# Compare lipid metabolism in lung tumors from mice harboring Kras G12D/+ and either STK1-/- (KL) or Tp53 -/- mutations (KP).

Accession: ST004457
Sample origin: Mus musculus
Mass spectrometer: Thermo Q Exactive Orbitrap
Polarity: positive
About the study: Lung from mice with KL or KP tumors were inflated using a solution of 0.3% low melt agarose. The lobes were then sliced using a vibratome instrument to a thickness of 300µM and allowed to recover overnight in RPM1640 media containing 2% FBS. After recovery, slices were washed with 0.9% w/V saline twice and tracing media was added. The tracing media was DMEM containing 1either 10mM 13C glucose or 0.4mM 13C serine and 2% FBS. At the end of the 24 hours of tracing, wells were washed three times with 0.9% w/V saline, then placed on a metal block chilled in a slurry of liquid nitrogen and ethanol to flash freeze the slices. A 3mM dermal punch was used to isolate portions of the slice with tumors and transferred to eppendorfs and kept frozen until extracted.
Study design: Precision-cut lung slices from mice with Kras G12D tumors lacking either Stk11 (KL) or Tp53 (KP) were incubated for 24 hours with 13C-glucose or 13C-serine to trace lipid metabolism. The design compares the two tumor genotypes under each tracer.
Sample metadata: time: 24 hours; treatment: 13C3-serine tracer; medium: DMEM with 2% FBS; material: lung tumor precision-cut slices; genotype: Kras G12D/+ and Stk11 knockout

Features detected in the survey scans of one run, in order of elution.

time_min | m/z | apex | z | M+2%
14.82 | 730.539 | 7.4e5 | 1 | -
14.83 | 958.880 | 6.1e6 | - | -
14.83 | 950.797 | 1.6e6 | - | -
14.83 | 858.695 | 1.5e6 | - | -
14.83 | 600.608 | 1.4e6 | - | -
14.83 | 821.707 | 1.0e6 | - | -
14.84 | 677.664 | 5.3e6 | - | -
14.84 | 676.660 | 4.8e6 | - | -
14.84 | 620.634 | 1.1e6 | - | -
14.84 | 936.838 | 6.9e5 | - | -
14.84 | 607.566 | 1.9e6 | - | -
14.85 | 926.799 | 7.9e6 | - | -
14.85 | 685.538 | 1.2e6 | 1 | -
14.86 | 901.727 | 8.6e6 | 1 | 27
14.86 | 828.685 | 1.8e6 | 1 | -
14.86 | 862.711 | 1.7e6 | 1 | -
14.86 | 926.870 | 1.3e6 | - | -
14.86 | 642.567 | 1.1e6 | - | -
14.86 | 859.699 | 1.1e6 | - | -
14.86 | 704.523 | 9.4e5 | - | -
14.87 | 840.729 | 5.2e6 | 1 | 34
14.87 | 624.593 | 3.3e6 | 1 | 13
14.87 | 980.279 | 2.6e6 | 1 | 57
14.87 | 912.762 | 1.1e6 | 1 | -
14.87 | 850.713 | 1.1e6 | - | -
14.87 | 942.805 | 9.5e5 | - | -
14.87 | 708.545 | 8.3e5 | - | -
14.88 | 948.802 | 3.0e6 | - | -
14.88 | 954.828 | 2.2e6 | - | -
14.88 | 918.844 | 2.0e6 | - | -
14.88 | 927.874 | 1.8e6 | 1 | -
14.88 | 551.540 | 1.6e6 | 1 | -
14.88 | 804.685 | 1.5e6 | - | -
14.88 | 908.768 | 1.4e6 | 1 | -
14.88 | 569.550 | 1.4e6 | 1 | -
14.88 | 914.769 | 1.3e6 | - | -
14.88 | 586.577 | 1.2e6 | 1 | -
14.89 | 925.867 | 2.9e6 | - | -
14.89 | 623.503 | 9.3e5 | - | -
14.89 | 786.601 | 8.0e5 | - | -
14.89 | 906.760 | 7.3e5 | - | -
14.90 | 806.570 | 2.0e6 | - | -
14.90 | 626.513 | 7.9e5 | - | -
14.90 | 927.742 | 7.8e5 | - | -
14.91 | 917.699 | 2.0e6 | - | -
14.91 | 905.800 | 8.7e6 | - | -
14.91 | 915.834 | 7.3e6 | - | -
14.91 | 917.840 | 3.0e6 | - | -
14.91 | 554.514 | 2.4e6 | - | -
14.91 | 916.775 | 1.5e6 | 1 | -
14.93 | 919.847 | 3.5e6 | 1 | 103
14.93 | 1032.821 | 1.2e6 | 1 | -
14.93 | 805.689 | 8.4e5 | - | -
14.94 | 916.837 | 3.5e6 | - | -
14.94 | 692.619 | 2.3e6 | 1 | -
14.94 | 657.582 | 2.2e6 | 1 | -
14.94 | 860.677 | 2.2e6 | 1 | 22
14.94 | 941.802 | 2.0e6 | - | -
14.94 | 832.704 | 1.7e6 | 1 | -
14.94 | 918.781 | 1.2e6 | - | -
14.94 | 797.666 | 1.0e6 | 1 | -
14.94 | 910.783 | 8.0e5 | - | -
14.95 | 906.803 | 8.4e6 | - | -
14.95 | 730.598 | 7.3e6 | 1 | 12
14.95 | 902.808 | 6.8e6 | - | -
14.95 | 1440.992 | 3.6e6 | 1 | 49
14.95 | 904.796 | 3.6e6 | - | -
14.95 | 923.860 | 3.5e6 | 1 | -
14.95 | 782.570 | 2.9e6 | - | -
14.95 | 573.488 | 2.3e6 | - | -
14.95 | 929.792 | 2.2e6 | 1 | -
14.95 | 1033.899 | 1.1e6 | - | -
14.95 | 555.517 | 9.6e5 | - | -
14.96 | 674.608 | 5.2e6 | 1 | -
14.96 | 1423.965 | 3.2e6 | 1 | 37
14.96 | 1445.947 | 1.3e6 | 1 | 67
14.96 | 766.634 | 1.2e6 | 1 | -
14.96 | 938.793 | 9.0e5 | 1 | -
14.96 | 910.756 | 7.2e5 | - | -
14.97 | 599.504 | 2.7e6 | 1 | -
14.97 | 851.717 | 7.0e5 | - | -
14.98 | 830.700 | 4.4e6 | 1 | -
14.98 | 806.688 | 2.1e6 | 1 | -
14.98 | 832.736 | 2.0e6 | 1 | 37
14.98 | 668.582 | 1.3e6 | 1 | -
14.98 | 782.687 | 1.2e6 | - | -
14.98 | 811.684 | 1.1e6 | 1 | -
14.98 | 574.491 | 1.0e6 | - | -
14.98 | 846.718 | 1.8e6 | 1 | -
14.99 | 950.819 | 4.8e6 | 1 | 36
14.99 | 742.598 | 1.6e6 | 1 | -
14.99 | 960.887 | 1.5e6 | - | -
14.99 | 780.614 | 8.2e5 | 1 | -
15.00 | 920.734 | 1.2e6 | - | -
15.03 | 808.704 | 1.5e6 | - | -
15.03 | 1032.896 | 1.1e6 | - | -
15.03 | 682.671 | 1.0e6 | 1 | -
15.03 | 798.713 | 9.5e5 | - | -
15.03 | 921.735 | 8.7e5 | - | -
15.03 | 934.785 | 8.4e5 | - | -
